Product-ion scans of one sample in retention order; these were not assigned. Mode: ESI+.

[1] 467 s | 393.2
peak 393.2 / 100
peak 393.1 / 10
peak 312.9 / 6
peak 270.5 / 6
peak 267.9 / 5
peak 162.6 / 5
peak 389.7 / 5
peak 326.9 / 5
peak 372.6 / 5
peak 302.4 / 5
peak 147.6 / 5
peak 393.0 / 5
peak 220.7 / 5
peak 236.2 / 5
peak 296.9 / 5
peak 86.3 / 5
peak 353.2 / 4
peak 292.9 / 4
peak 346.0 / 4
peak 366.2 / 4
peak 206.3 / 4
peak 392.8 / 4

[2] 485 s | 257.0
peak 257.0 / 100
peak 229.0 / 30
peak 239.0 / 24
peak 183.0 / 18
peak 155.1 / 18
peak 173.1 / 17
peak 255.0 / 10
peak 201.1 / 9
peak 213.9 / 9
peak 145.1 / 9
peak 165.9 / 9
peak 208.9 / 8
peak 246.9 / 8
peak 257.3 / 8
peak 174.0 / 8
peak 232.5 / 8
peak 183.9 / 7
peak 210.0 / 7
peak 230.0 / 7
peak 240.0 / 7
peak 117.9 / 7
peak 122.0 / 7

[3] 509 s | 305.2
peak 305.2 / 100
peak 263.9 / 18
peak 142.0 / 8
peak 261.0 / 7
peak 206.4 / 7
peak 179.9 / 7
peak 173.1 / 7
peak 227.9 / 7
peak 204.7 / 7
peak 230.3 / 7
peak 267.1 / 7
peak 279.2 / 7
peak 67.0 / 7
peak 128.3 / 7
peak 284.1 / 7
peak 305.3 / 6
peak 214.9 / 6
peak 245.0 / 6
peak 245.9 / 6
peak 167.9 / 6
peak 247.0 / 6
peak 280.9 / 6

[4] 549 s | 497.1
peak 497.2 / 100
peak 226.1 / 59
peak 360.1 / 49
peak 135.1 / 40
peak 361.1 / 31
peak 359.1 / 19
peak 255.1 / 16
peak 136.1 / 13
peak 243.1 / 12
peak 497.2 / 12
peak 256.1 / 11
peak 106.1 / 11
peak 451.1 / 11
peak 479.1 / 10
peak 227.1 / 10
peak 272.1 / 8
peak 134.1 / 7
peak 160.2 / 7
peak 107.0 / 7
peak 62.4 / 7
peak 216.1 / 7
peak 364.1 / 7

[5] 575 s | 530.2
peak 530.2 / 100
peak 235.1 / 21
peak 207.1 / 15
peak 237.1 / 13
peak 161.1 / 9
peak 208.1 / 8
peak 155.8 / 7
peak 174.0 / 7
peak 259.3 / 6
peak 95.7 / 6
peak 122.5 / 6
peak 89.7 / 6
peak 128.6 / 6
peak 173.0 / 6
peak 175.0 / 6
peak 303.2 / 6
peak 451.9 / 6
peak 353.0 / 5
peak 147.9 / 5
peak 190.1 / 5
peak 219.1 / 5
peak 259.5 / 5

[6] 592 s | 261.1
peak 261.1 / 100
peak 82.3 / 6
peak 104.6 / 6
peak 252.8 / 5
peak 237.9 / 5
peak 56.9 / 5
peak 172.9 / 5
peak 143.0 / 5
peak 172.0 / 5
peak 241.0 / 5
peak 206.7 / 4
peak 235.9 / 4
peak 126.9 / 4
peak 162.0 / 4
peak 211.0 / 4
peak 218.9 / 4
peak 184.8 / 4
peak 237.6 / 4
peak 107.1 / 4
peak 194.6 / 4
peak 247.1 / 4
peak 261.1 / 4

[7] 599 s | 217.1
peak 217.1 / 100
peak 217.1 / 12
peak 170.0 / 10
peak 139.1 / 9
peak 178.0 / 8
peak 97.5 / 8
peak 177.0 / 8
peak 58.4 / 8
peak 171.3 / 8
peak 217.0 / 8
peak 215.1 / 7
peak 179.0 / 7
peak 180.5 / 7
peak 50.7 / 7
peak 86.7 / 7
peak 126.2 / 6
peak 205.1 / 6
peak 210.1 / 6
peak 127.1 / 6
peak 142.0 / 6
peak 161.1 / 6
peak 180.2 / 6

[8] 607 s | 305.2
peak 305.2 / 100
peak 281.9 / 10
peak 114.9 / 7
peak 270.0 / 7
peak 113.1 / 7
peak 229.0 / 6
peak 297.1 / 6
peak 183.0 / 6
peak 237.9 / 6
peak 263.9 / 5
peak 230.0 / 5
peak 281.2 / 5
peak 57.7 / 5
peak 132.4 / 5
peak 47.6 / 5
peak 197.5 / 5
peak 259.2 / 5
peak 134.8 / 5
peak 155.3 / 5
peak 161.8 / 5
peak 177.0 / 5
peak 215.9 / 5

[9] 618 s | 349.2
peak 349.2 / 100
peak 209.1 / 12
peak 291.9 / 12
peak 257.9 / 12
peak 302.1 / 11
peak 92.7 / 10
peak 324.9 / 9
peak 333.2 / 9
peak 306.9 / 9
peak 253.9 / 9
peak 344.0 / 9
peak 304.9 / 9
peak 267.4 / 9
peak 165.1 / 8
peak 255.0 / 8
peak 304.8 / 8
peak 250.9 / 8
peak 347.2 / 8
peak 109.6 / 8
peak 228.1 / 7
peak 306.0 / 7
peak 324.9 / 7

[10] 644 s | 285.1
peak 285.1 / 100
peak 133.1 / 8
peak 213.1 / 7
peak 230.0 / 6
peak 176.5 / 5
peak 184.1 / 5
peak 95.2 / 5
peak 77.1 / 5
peak 198.9 / 5
peak 223.2 / 5
peak 227.0 / 5
peak 106.1 / 5
peak 217.9 / 5
peak 285.3 / 5
peak 121.5 / 5
peak 174.0 / 5
peak 231.4 / 5
peak 258.4 / 5
peak 180.3 / 4
peak 209.4 / 4
peak 125.4 / 4
peak 142.0 / 4

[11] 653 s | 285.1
peak 285.1 / 100
peak 283.1 / 49
peak 106.1 / 9
peak 285.3 / 8
peak 211.1 / 8
peak 213.1 / 7
peak 283.2 / 6
peak 237.2 / 6
peak 277.2 / 6
peak 253.1 / 6
peak 211.7 / 5
peak 108.0 / 5
peak 113.1 / 5
peak 245.9 / 5
peak 285.1 / 5
peak 217.2 / 5
peak 163.0 / 5
peak 193.0 / 5
peak 251.4 / 5
peak 53.5 / 5
peak 108.9 / 5
peak 218.7 / 5

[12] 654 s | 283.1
peak 283.1 / 100
peak 211.1 / 25
peak 281.1 / 20
peak 281.2 / 18
peak 139.0 / 11
peak 133.1 / 9
peak 102.1 / 9
peak 213.1 / 9
peak 221.6 / 9
peak 78.6 / 8
peak 186.0 / 8
peak 197.2 / 8
peak 283.3 / 8
peak 142.1 / 8
peak 92.2 / 8
peak 144.8 / 8
peak 95.9 / 7
peak 106.9 / 7
peak 143.1 / 7
peak 150.4 / 7
peak 223.5 / 7
peak 242.1 / 7

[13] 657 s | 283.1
peak 283.1 / 100
peak 281.2 / 18
peak 211.1 / 15
peak 258.9 / 9
peak 208.7 / 9
peak 239.9 / 9
peak 259.6 / 9
peak 177.1 / 8
peak 84.7 / 8
peak 247.2 / 8
peak 281.1 / 8
peak 181.1 / 8
peak 260.5 / 8
peak 188.6 / 8
peak 198.9 / 8
peak 165.2 / 7
peak 257.5 / 7
peak 262.9 / 7
peak 227.0 / 7
peak 203.9 / 6
peak 239.1 / 6
peak 119.2 / 6

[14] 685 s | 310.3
peak 310.3 / 100
peak 45.9 / 8
peak 146.2 / 8
peak 203.9 / 8
peak 281.6 / 8
peak 159.1 / 8
peak 271.1 / 7
peak 252.0 / 7
peak 267.2 / 7
peak 302.7 / 7
peak 157.1 / 6
peak 213.1 / 6
peak 249.0 / 6
peak 261.9 / 6
peak 310.2 / 6
peak 180.3 / 6
peak 264.4 / 6
peak 230.9 / 6
peak 55.8 / 6
peak 66.7 / 6
peak 164.1 / 6
peak 254.9 / 6

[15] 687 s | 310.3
peak 310.3 / 100
peak 172.7 / 8
peak 305.4 / 7
peak 163.1 / 7
peak 250.2 / 7
peak 216.9 / 7
peak 291.9 / 7
peak 247.6 / 6
peak 267.1 / 6
peak 260.1 / 6
peak 271.1 / 6
peak 57.9 / 6
peak 220.9 / 6
peak 213.1 / 6
peak 229.9 / 6
peak 115.1 / 5
peak 108.0 / 5
peak 185.4 / 5
peak 133.8 / 5
peak 282.9 / 5
peak 295.2 / 5
peak 231.9 / 5

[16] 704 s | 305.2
peak 305.2 / 100
peak 256.3 / 11
peak 303.1 / 9
peak 294.0 / 8
peak 188.5 / 8
peak 286.3 / 8
peak 305.3 / 8
peak 108.6 / 8
peak 254.6 / 7
peak 264.9 / 6
peak 297.1 / 6
peak 222.3 / 6
peak 257.3 / 6
peak 185.1 / 6
peak 185.5 / 6
peak 215.2 / 6
peak 285.2 / 6
peak 263.9 / 6
peak 283.9 / 5
peak 106.7 / 5
peak 118.1 / 5
peak 136.5 / 5

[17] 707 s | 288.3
peak 288.3 / 100
peak 120.3 / 9
peak 106.1 / 9
peak 69.2 / 9
peak 114.1 / 8
peak 72.8 / 7
peak 163.3 / 7
peak 53.6 / 7
peak 271.9 / 7
peak 272.0 / 7
peak 83.6 / 7
peak 208.9 / 7
peak 105.6 / 7
peak 227.3 / 7
peak 270.3 / 7
peak 251.1 / 7
peak 268.3 / 7
peak 263.4 / 6
peak 286.3 / 6
peak 235.9 / 6
peak 246.9 / 6
peak 262.7 / 6

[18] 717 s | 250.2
peak 250.2 / 100
peak 208.9 / 13
peak 248.2 / 8
peak 199.8 / 7
peak 177.9 / 7
peak 228.4 / 7
peak 138.1 / 7
peak 164.5 / 7
peak 221.1 / 6
peak 118.0 / 6
peak 190.9 / 6
peak 227.0 / 6
peak 248.2 / 6
peak 227.9 / 6
peak 173.3 / 6
peak 207.1 / 5
peak 174.4 / 5
peak 199.0 / 5
peak 190.1 / 5
peak 197.5 / 5
peak 70.7 / 5
peak 84.8 / 5

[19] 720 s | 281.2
peak 281.2 / 100
peak 171.1 / 19
peak 133.1 / 8
peak 112.1 / 5
peak 194.2 / 5
peak 141.1 / 5
peak 273.1 / 5
peak 53.0 / 5
peak 186.1 / 5
peak 93.0 / 4
peak 107.1 / 4
peak 201.0 / 4
peak 76.3 / 4
peak 279.1 / 4
peak 214.4 / 4
peak 172.1 / 4
peak 169.8 / 4
peak 214.9 / 4
peak 223.3 / 4
peak 263.7 / 4
peak 111.0 / 4
peak 202.0 / 4

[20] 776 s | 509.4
peak 509.4 / 100
peak 107.1 / 12
peak 217.2 / 9
peak 404.4 / 9
peak 509.8 / 9
peak 326.9 / 9
peak 269.1 / 9
peak 371.0 / 9
peak 462.2 / 9
peak 453.2 / 9
peak 500.0 / 9
peak 154.0 / 8
peak 287.3 / 8
peak 453.0 / 8
peak 307.8 / 8
peak 450.4 / 8
peak 395.5 / 8
peak 468.4 / 8
peak 457.2 / 8
peak 467.4 / 8
peak 490.4 / 8
peak 147.1 / 8

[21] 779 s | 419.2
peak 419.2 / 100
peak 341.5 / 10
peak 340.6 / 10
peak 290.5 / 9
peak 307.4 / 9
peak 78.3 / 9
peak 285.9 / 8
peak 165.1 / 8
peak 275.2 / 8
peak 313.0 / 8
peak 228.5 / 8
peak 365.6 / 8
peak 227.1 / 8
peak 240.1 / 7
peak 193.8 / 7
peak 416.3 / 7
peak 172.0 / 7
peak 240.0 / 7
peak 341.3 / 7
peak 158.1 / 7
peak 265.1 / 7
peak 418.9 / 7

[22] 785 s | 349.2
peak 349.2 / 100
peak 189.4 / 8
peak 117.5 / 8
peak 90.0 / 8
peak 134.8 / 8
peak 209.1 / 8
peak 311.9 / 8
peak 349.0 / 8
peak 206.0 / 7
peak 314.2 / 7
peak 253.1 / 7
peak 316.1 / 7
peak 189.0 / 7
peak 304.3 / 7
peak 227.8 / 7
peak 283.9 / 7
peak 207.1 / 7
peak 139.0 / 7
peak 233.5 / 7
peak 213.1 / 6
peak 230.1 / 6
peak 281.9 / 6

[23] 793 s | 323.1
peak 323.1 / 100
peak 321.2 / 12
peak 191.2 / 11
peak 244.4 / 10
peak 270.2 / 10
peak 182.1 / 10
peak 203.1 / 10
peak 235.8 / 10
peak 260.8 / 9
peak 116.8 / 9
peak 203.2 / 9
peak 251.1 / 9
peak 295.4 / 9
peak 303.1 / 9
peak 129.0 / 8
peak 261.1 / 8
peak 280.5 / 8
peak 305.9 / 8
peak 323.0 / 8
peak 289.0 / 8
peak 177.2 / 8
peak 245.2 / 8

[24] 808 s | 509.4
peak 509.4 / 100
peak 493.1 / 12
peak 507.4 / 10
peak 444.1 / 9
peak 369.0 / 9
peak 98.3 / 8
peak 274.0 / 8
peak 461.1 / 8
peak 96.1 / 8
peak 468.1 / 8
peak 499.8 / 8
peak 226.2 / 8
peak 372.8 / 8
peak 468.4 / 8
peak 467.2 / 7
peak 67.3 / 7
peak 438.2 / 7
peak 109.1 / 7
peak 163.1 / 7
peak 292.2 / 7
peak 409.4 / 7
peak 417.6 / 7

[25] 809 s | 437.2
peak 437.2 / 100
peak 303.1 / 2
peak 338.6 / 2
peak 437.0 / 2
peak 383.3 / 2
peak 383.6 / 2
peak 428.4 / 2
peak 400.9 / 2
peak 434.9 / 2
peak 273.1 / 2
peak 367.2 / 2
peak 167.1 / 2
peak 344.7 / 2
peak 368.4 / 2
peak 422.7 / 2
peak 300.6 / 1
peak 242.1 / 1
peak 370.9 / 1
peak 215.2 / 1
peak 435.6 / 1
peak 413.0 / 1
peak 423.4 / 1

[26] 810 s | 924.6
peak 437.2 / 100
peak 922.0 / 74
peak 438.2 / 33
peak 923.0 / 22
peak 439.2 / 9
peak 439.2 / 7
peak 386.4 / 6
peak 791.0 / 6
peak 790.0 / 6
peak 407.6 / 6
peak 873.7 / 5
peak 474.9 / 5
peak 259.5 / 5
peak 288.4 / 5
peak 66.9 / 5
peak 440.2 / 5
peak 342.9 / 5
peak 121.0 / 4
peak 122.2 / 4
peak 283.1 / 4
peak 337.4 / 4
peak 392.2 / 4

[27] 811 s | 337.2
peak 337.2 / 100
peak 239.2 / 22
peak 335.2 / 7
peak 314.9 / 5
peak 145.9 / 5
peak 57.5 / 5
peak 236.2 / 4
peak 256.7 / 4
peak 317.1 / 4
peak 329.6 / 4
peak 127.0 / 4
peak 284.4 / 4
peak 227.2 / 4
peak 250.0 / 4
peak 240.2 / 4
peak 268.1 / 4
peak 273.1 / 4
peak 161.0 / 4
peak 277.2 / 4
peak 307.4 / 4
peak 178.7 / 3
peak 207.6 / 3

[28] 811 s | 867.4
peak 453.2 / 100
peak 454.2 / 29
peak 455.2 / 15
peak 453.2 / 8

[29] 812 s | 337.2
peak 337.2 / 100
peak 239.2 / 14
peak 335.2 / 3
peak 183.5 / 3
peak 97.1 / 3
peak 246.1 / 3
peak 175.0 / 3
peak 56.6 / 2
peak 189.8 / 2
peak 54.7 / 2
peak 130.0 / 2
peak 222.8 / 2
peak 236.1 / 2
peak 236.7 / 2
peak 294.4 / 2
peak 311.8 / 2
peak 204.2 / 2
peak 242.0 / 2
peak 317.0 / 2
peak 128.0 / 2
peak 246.8 / 2
peak 160.3 / 2

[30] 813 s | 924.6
peak 437.2 / 100
peak 922.0 / 86
peak 438.2 / 40
peak 923.0 / 36
peak 439.2 / 19
peak 460.8 / 8
peak 296.1 / 8
peak 506.2 / 7
peak 237.7 / 7
peak 328.8 / 7
peak 290.9 / 7
peak 293.2 / 7
peak 437.3 / 7
peak 546.0 / 6
peak 806.7 / 6
peak 316.2 / 6
peak 321.9 / 6
peak 790.1 / 6
peak 441.3 / 6
peak 565.7 / 6
peak 921.4 / 6
peak 806.9 / 6

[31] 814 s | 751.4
peak 337.2 / 100
peak 437.2 / 33
peak 338.2 / 22
peak 438.2 / 8
peak 339.2 / 4

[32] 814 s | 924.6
peak 922.0 / 100
peak 437.2 / 81
peak 923.0 / 27
peak 438.2 / 26
peak 790.0 / 17
peak 385.8 / 9
peak 533.0 / 9
peak 80.5 / 9
peak 560.1 / 8
peak 168.7 / 8
peak 921.9 / 7
peak 481.1 / 7
peak 249.8 / 7
peak 511.3 / 7
peak 439.2 / 7
peak 441.2 / 7
peak 871.0 / 7
peak 739.8 / 7
peak 921.7 / 7
peak 341.9 / 6
peak 393.7 / 6
peak 548.9 / 6

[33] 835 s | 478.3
peak 337.3 / 100
peak 338.3 / 26
peak 478.3 / 11
peak 216.1 / 7
peak 339.3 / 6
peak 134.6 / 6
peak 476.3 / 5
peak 460.3 / 5
peak 461.3 / 5
peak 192.1 / 5
peak 253.2 / 4
peak 461.4 / 4
peak 361.2 / 4
peak 421.3 / 4
peak 125.1 / 4
peak 202.1 / 4
peak 249.2 / 4
peak 303.6 / 4

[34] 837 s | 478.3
peak 337.3 / 100
peak 338.3 / 44
peak 478.3 / 11
peak 105.1 / 9
peak 476.3 / 9
peak 321.3 / 8
peak 421.4 / 8
peak 274.1 / 7
peak 322.3 / 7
peak 270.0 / 6
peak 347.2 / 6
peak 192.7 / 6
peak 91.0 / 6
peak 205.7 / 6
peak 335.2 / 6
peak 461.4 / 6
peak 118.4 / 5
peak 239.2 / 5
peak 296.7 / 5
peak 405.4 / 5
peak 172.9 / 5
peak 323.3 / 5

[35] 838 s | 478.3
peak 337.3 / 100
peak 338.3 / 41
peak 478.3 / 19
peak 461.4 / 13
peak 221.1 / 10
peak 339.3 / 10
peak 457.0 / 10
peak 160.3 / 9
peak 91.1 / 9
peak 154.9 / 9
peak 148.3 / 9
peak 306.3 / 9
peak 48.9 / 8
peak 177.0 / 8
peak 475.3 / 8
peak 123.9 / 8
peak 458.7 / 8
peak 147.1 / 8
peak 291.1 / 8
peak 333.6 / 8
peak 119.1 / 8
peak 322.3 / 8

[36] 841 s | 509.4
peak 509.4 / 100
peak 507.4 / 6
peak 133.1 / 6
peak 293.2 / 6
peak 469.1 / 5
peak 189.2 / 5
peak 315.0 / 5
peak 450.4 / 5
peak 273.3 / 5
peak 375.9 / 5
peak 226.9 / 5
peak 361.2 / 5
peak 105.1 / 4
peak 294.2 / 4
peak 291.2 / 4
peak 457.2 / 4
peak 468.7 / 4
peak 471.4 / 4
peak 165.2 / 4
peak 343.7 / 4
peak 163.1 / 4
peak 299.3 / 4

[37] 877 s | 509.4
peak 509.4 / 100
peak 450.4 / 7
peak 492.3 / 7
peak 430.4 / 6
peak 135.1 / 6
peak 404.2 / 6
peak 114.9 / 6
peak 256.1 / 5
peak 211.7 / 5
peak 437.2 / 5
peak 409.4 / 5
peak 441.3 / 5
peak 443.8 / 5
peak 474.6 / 5
peak 502.0 / 5
peak 163.2 / 5
peak 167.1 / 5
peak 184.1 / 5
peak 303.3 / 5
peak 325.0 / 5
peak 173.1 / 4
peak 509.1 / 4

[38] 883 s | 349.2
peak 349.2 / 100
peak 232.0 / 9
peak 349.3 / 9
peak 218.0 / 8
peak 324.1 / 8
peak 200.4 / 8
peak 305.2 / 8
peak 199.1 / 8
peak 227.2 / 8
peak 115.7 / 7
peak 332.9 / 7
peak 227.1 / 7
peak 310.1 / 7
peak 253.1 / 7
peak 307.1 / 7
peak 334.3 / 7
peak 133.0 / 6
peak 347.2 / 6
peak 347.2 / 6

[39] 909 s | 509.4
peak 509.4 / 100
peak 181.0 / 9
peak 165.1 / 7
peak 133.1 / 7
peak 467.4 / 7
peak 507.4 / 6
peak 151.0 / 6
peak 396.3 / 6
peak 206.9 / 6
peak 111.1 / 5
peak 179.0 / 5
peak 231.2 / 5
peak 469.9 / 5
peak 246.8 / 5
peak 461.2 / 5
peak 207.0 / 5
peak 443.6 / 5
peak 467.3 / 5
peak 118.1 / 5
peak 135.1 / 5
peak 504.0 / 5
peak 175.1 / 4

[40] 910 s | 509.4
peak 509.4 / 100
peak 181.0 / 11
peak 174.0 / 11
peak 509.5 / 11
peak 491.3 / 9
peak 441.3 / 9
peak 147.1 / 8
peak 123.0 / 8
peak 275.1 / 8
peak 226.9 / 8
peak 321.2 / 8
peak 393.3 / 8
peak 489.3 / 8
peak 507.2 / 8
peak 193.4 / 7
peak 469.4 / 7
peak 257.1 / 7
peak 333.1 / 7
peak 165.0 / 7
peak 178.2 / 7
peak 182.1 / 7
peak 298.6 / 7

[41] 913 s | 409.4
peak 409.4 / 100
peak 191.2 / 17
peak 163.1 / 17
peak 175.1 / 14
peak 133.1 / 13
peak 135.1 / 12
peak 179.2 / 12
peak 217.2 / 12
peak 205.2 / 11
peak 271.2 / 11
peak 137.1 / 11
peak 189.2 / 11
peak 123.1 / 11
peak 257.2 / 11
peak 339.3 / 11
peak 247.7 / 9
peak 317.6 / 9
peak 121.1 / 9
peak 165.2 / 8
peak 179.1 / 8
peak 289.1 / 8
peak 112.7 / 8

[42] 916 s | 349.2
peak 349.2 / 100
peak 347.2 / 11
peak 275.2 / 8
peak 301.2 / 7
peak 141.6 / 7
peak 151.0 / 6
peak 322.9 / 6
peak 311.3 / 6
peak 191.2 / 6
peak 263.1 / 6
peak 349.0 / 6
peak 185.1 / 5
peak 224.1 / 5
peak 192.4 / 5
peak 197.1 / 5
peak 200.2 / 5
peak 214.0 / 5
peak 302.8 / 5
peak 239.2 / 5
peak 246.0 / 5

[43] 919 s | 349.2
peak 349.2 / 100
peak 347.3 / 4
peak 348.9 / 4
peak 349.0 / 3
peak 349.3 / 3
peak 304.1 / 3
peak 349.1 / 3
peak 77.9 / 3
peak 174.5 / 3
peak 347.6 / 3
peak 64.2 / 3
peak 283.2 / 3
peak 340.2 / 3
peak 171.8 / 2
peak 267.6 / 2
peak 325.7 / 2
peak 86.3 / 2
peak 132.1 / 2
peak 306.9 / 2
peak 178.5 / 2
peak 182.9 / 2
peak 326.3 / 2

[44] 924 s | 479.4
peak 479.4 / 100
peak 321.3 / 26
peak 421.4 / 16
peak 461.4 / 16
peak 462.4 / 10
peak 477.4 / 8
peak 151.0 / 6
peak 463.4 / 6
peak 422.4 / 5
peak 82.7 / 5
peak 54.3 / 5
peak 307.2 / 5
peak 440.3 / 5
peak 423.4 / 4
peak 320.3 / 4
peak 320.4 / 4
peak 326.0 / 4
peak 101.5 / 4
peak 117.0 / 4
peak 273.7 / 4
peak 382.6 / 4
peak 167.1 / 4

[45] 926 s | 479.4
peak 479.4 / 100
peak 461.4 / 26
peak 321.3 / 24
peak 421.4 / 15
peak 462.4 / 13
peak 477.3 / 8
peak 225.1 / 8
peak 477.4 / 7
peak 71.1 / 6
peak 320.2 / 6
peak 281.1 / 6
peak 125.1 / 5
peak 246.4 / 5
peak 109.1 / 5
peak 476.4 / 5
peak 193.1 / 5
peak 239.1 / 5
peak 479.6 / 5
peak 477.5 / 5
peak 196.3 / 5
peak 422.8 / 5
peak 437.3 / 5

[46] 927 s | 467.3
peak 467.3 / 100
peak 191.2 / 12
peak 226.6 / 8
peak 175.0 / 8
peak 155.1 / 8
peak 409.4 / 7
peak 327.3 / 7
peak 427.4 / 7
peak 153.0 / 7
peak 77.1 / 6
peak 159.1 / 6
peak 193.0 / 6
peak 465.4 / 6
peak 351.8 / 6
peak 436.9 / 6
peak 217.2 / 6
peak 309.1 / 6
peak 418.3 / 6
peak 231.2 / 5
peak 443.2 / 5
peak 226.0 / 5
peak 237.7 / 5

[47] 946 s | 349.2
peak 349.2 / 100
peak 349.3 / 4
peak 264.1 / 4
peak 308.4 / 4
peak 181.8 / 4
peak 212.5 / 3
peak 55.5 / 3
peak 277.6 / 3
peak 317.9 / 3
peak 326.2 / 3
peak 347.1 / 3
peak 189.4 / 3
peak 276.1 / 3
peak 211.5 / 3
peak 243.0 / 3
peak 255.1 / 3
peak 326.6 / 3
peak 281.9 / 3
peak 336.9 / 3
peak 199.7 / 3
peak 208.1 / 3
peak 349.1 / 3

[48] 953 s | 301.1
peak 301.1 / 100
peak 245.1 / 8
peak 168.9 / 4
peak 233.9 / 4
peak 284.2 / 4
peak 299.1 / 4
peak 300.9 / 4
peak 168.0 / 3
peak 189.0 / 3
peak 244.3 / 3
peak 251.0 / 3
peak 149.0 / 3
peak 185.9 / 3
peak 244.7 / 3
peak 104.6 / 3
peak 228.9 / 3
peak 201.1 / 3
peak 285.2 / 3
peak 188.1 / 3
peak 204.9 / 3
peak 265.0 / 3
peak 283.2 / 3

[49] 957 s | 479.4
peak 479.4 / 100
peak 461.4 / 21
peak 462.4 / 11
peak 422.4 / 10
peak 421.4 / 9
peak 479.3 / 7
peak 423.4 / 5
peak 251.1 / 4
peak 442.8 / 4
peak 424.2 / 4
peak 337.3 / 4
peak 168.1 / 4
peak 479.4 / 4
peak 164.4 / 4
peak 456.9 / 4
peak 465.4 / 4
peak 201.8 / 4
peak 205.1 / 3
peak 463.4 / 3
peak 225.1 / 3
peak 104.1 / 3
peak 351.7 / 3

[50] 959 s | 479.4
peak 479.4 / 100
peak 461.4 / 33
peak 462.4 / 15
peak 477.4 / 13
peak 422.4 / 13
peak 421.4 / 10
peak 226.1 / 8
peak 423.4 / 7
peak 239.0 / 6
peak 321.3 / 6
peak 169.6 / 6
peak 476.8 / 5
peak 178.2 / 5
peak 200.7 / 5
peak 449.1 / 5
peak 419.3 / 5
peak 227.1 / 5
peak 195.1 / 5
peak 463.4 / 5
peak 479.6 / 5
peak 463.4 / 5
peak 79.8 / 5

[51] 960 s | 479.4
peak 479.4 / 100
peak 461.4 / 25
peak 462.4 / 18
peak 421.3 / 16
peak 463.4 / 8
peak 225.1 / 8
peak 457.3 / 5
peak 321.3 / 5
peak 248.2 / 5
peak 460.9 / 5
peak 479.8 / 5
peak 398.7 / 5
peak 335.3 / 5
peak 351.2 / 5
peak 479.3 / 5
peak 199.1 / 5
peak 195.1 / 5
peak 477.4 / 5
peak 166.8 / 5
peak 167.3 / 5
peak 459.4 / 5
peak 237.1 / 5

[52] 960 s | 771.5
peak 771.5 / 100
peak 184.9 / 9
peak 494.4 / 9
peak 309.0 / 8
peak 751.3 / 8
peak 455.0 / 8
peak 532.3 / 8
peak 569.7 / 8
peak 335.2 / 7
peak 356.8 / 7
peak 705.3 / 7
peak 184.1 / 7
peak 525.5 / 7
peak 349.9 / 7
peak 497.3 / 7
peak 762.8 / 7
peak 213.3 / 7
peak 305.2 / 7
peak 559.2 / 7
peak 521.0 / 6
peak 620.1 / 6
peak 644.8 / 6

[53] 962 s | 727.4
peak 727.5 / 100
peak 686.4 / 13
peak 301.1 / 11
peak 599.7 / 10
peak 685.4 / 9
peak 305.9 / 9
peak 391.3 / 8
peak 646.1 / 8
peak 184.9 / 8
peak 723.5 / 8
peak 651.5 / 8
peak 691.0 / 8
peak 727.1 / 8
peak 686.4 / 7
peak 453.3 / 7
peak 589.5 / 7
peak 708.5 / 7
peak 323.1 / 7
peak 329.2 / 7
peak 687.4 / 7
peak 447.1 / 7
peak 634.7 / 7

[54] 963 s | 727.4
peak 727.5 / 100
peak 636.7 / 6
peak 673.9 / 6
peak 547.5 / 6
peak 528.3 / 5
peak 493.3 / 4
peak 192.2 / 4
peak 723.6 / 4
peak 354.9 / 4
peak 387.3 / 4
peak 435.2 / 4
peak 530.5 / 4
peak 301.1 / 4
peak 136.1 / 4
peak 725.3 / 4
peak 164.0 / 4
peak 508.4 / 4
peak 598.0 / 4
peak 512.5 / 4
peak 665.5 / 4
peak 713.0 / 4
peak 424.9 / 4

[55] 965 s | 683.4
peak 683.4 / 100
peak 259.1 / 6
peak 658.3 / 6
peak 70.5 / 6
peak 272.2 / 6
peak 242.9 / 6
peak 534.2 / 6
peak 345.2 / 6
peak 406.2 / 6
peak 636.0 / 5
peak 473.7 / 5
peak 487.1 / 5
peak 96.1 / 5
peak 195.0 / 5
peak 226.9 / 5
peak 394.7 / 5
peak 331.2 / 5
peak 598.3 / 5
peak 663.5 / 5
peak 683.4 / 5
peak 683.3 / 5
peak 334.5 / 4

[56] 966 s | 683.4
peak 683.4 / 100
peak 370.1 / 4
peak 623.0 / 3
peak 681.6 / 3
peak 642.0 / 3
peak 111.9 / 3
peak 460.8 / 3
peak 627.2 / 3
peak 262.9 / 3
peak 543.4 / 3
peak 641.0 / 3
peak 680.5 / 3
peak 502.3 / 3
peak 568.7 / 3
peak 588.4 / 3
peak 424.2 / 3
peak 622.4 / 3
peak 655.5 / 3
peak 301.2 / 3
peak 550.8 / 3
peak 327.3 / 2
peak 453.1 / 2

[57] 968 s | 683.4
peak 683.4 / 100
peak 247.8 / 3
peak 156.1 / 3
peak 485.4 / 2
peak 213.1 / 2
peak 259.1 / 2
peak 63.3 / 2
peak 450.5 / 2
peak 550.8 / 2
peak 683.3 / 2
peak 678.4 / 2
peak 291.6 / 2
peak 301.1 / 2
peak 384.9 / 2
peak 423.5 / 2
peak 410.1 / 2
peak 680.8 / 2
peak 656.3 / 2
peak 683.6 / 2
peak 444.7 / 2
peak 531.2 / 2
peak 579.4 / 2

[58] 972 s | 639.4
peak 639.4 / 100
peak 639.5 / 12
peak 199.1 / 4
peak 531.8 / 4
peak 282.2 / 3
peak 214.1 / 3
peak 148.3 / 3
peak 472.1 / 3
peak 458.5 / 3
peak 490.3 / 3
peak 629.4 / 3
peak 420.2 / 3
peak 493.3 / 3
peak 274.1 / 3
peak 246.6 / 3
peak 455.5 / 3
peak 637.5 / 3
peak 332.2 / 3
peak 601.0 / 3
peak 190.0 / 3
peak 624.2 / 3
peak 255.0 / 2

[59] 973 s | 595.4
peak 595.4 / 100
peak 595.7 / 2
peak 402.9 / 1
peak 509.3 / 1
peak 592.9 / 1
peak 395.1 / 1
peak 472.0 / 1
peak 59.3 / 1
peak 440.6 / 1
peak 297.2 / 1
peak 266.4 / 1
peak 523.3 / 1
peak 227.6 / 1
peak 408.3 / 1
peak 495.4 / 1
peak 257.1 / 1
peak 310.3 / 1
peak 331.2 / 1
peak 551.3 / 1
peak 139.1 / 1
peak 205.1 / 1
peak 271.2 / 1

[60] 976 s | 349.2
peak 349.2 / 100
peak 338.9 / 5
peak 308.8 / 5
peak 269.3 / 5
peak 208.6 / 4
peak 244.6 / 4
peak 249.1 / 4
peak 130.0 / 4
peak 209.0 / 4
peak 234.2 / 4
peak 183.1 / 4
peak 347.7 / 4
peak 304.1 / 3
peak 343.1 / 3
peak 208.1 / 3
peak 227.9 / 3
peak 347.2 / 3

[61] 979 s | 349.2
peak 349.2 / 100
peak 319.0 / 5
peak 298.6 / 5
peak 256.4 / 4
peak 158.2 / 4
peak 243.2 / 4
peak 169.5 / 4
peak 194.1 / 4
peak 328.2 / 3
peak 251.0 / 3
peak 347.3 / 3
peak 348.8 / 3
peak 153.0 / 3
peak 106.8 / 3
peak 186.1 / 3
peak 250.2 / 3
peak 275.2 / 3
peak 294.6 / 3
peak 349.1 / 3

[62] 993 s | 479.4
peak 479.4 / 100
peak 461.4 / 31
peak 462.4 / 11
peak 421.4 / 9
peak 477.3 / 7
peak 423.4 / 5
peak 239.2 / 5
peak 479.3 / 5
peak 311.2 / 4
peak 276.6 / 4
peak 300.3 / 4
peak 403.4 / 4
peak 184.1 / 4
peak 403.0 / 4
peak 135.9 / 4
peak 420.3 / 4
peak 445.0 / 4
peak 405.3 / 4
peak 159.1 / 4
peak 381.2 / 4
peak 91.0 / 3
peak 463.4 / 3

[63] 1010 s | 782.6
peak 184.1 / 100
peak 782.6 / 28
peak 47.6 / 13
peak 397.2 / 11
peak 119.1 / 10
peak 455.3 / 10
peak 599.5 / 10
peak 103.7 / 10
peak 177.0 / 9
peak 599.5 / 8
peak 712.1 / 8
peak 240.9 / 8
peak 186.1 / 8
peak 390.9 / 8
peak 125.0 / 8
peak 465.2 / 8
peak 122.1 / 8
peak 174.4 / 8
peak 359.2 / 8
peak 415.7 / 8
peak 780.5 / 8
peak 99.0 / 7

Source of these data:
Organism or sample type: Peltigera hymenina (lichen)
Acquired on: maXis
Study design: Surface scrapes from 110 spots of a single Peltigera lichen piece were extracted and analysed by LC-MS/MS to map small molecules and assign them to the microbial producers. The runs are spatial samples of one specimen, with no treatment groups.
Material: lichen surface scrape
Method: UHPLC C18, Maxis Q-TOF, positive ESI
Extract: 50:50 acetonitrile/water
Project: Peltigera sp Lichen Average Surface Scrape
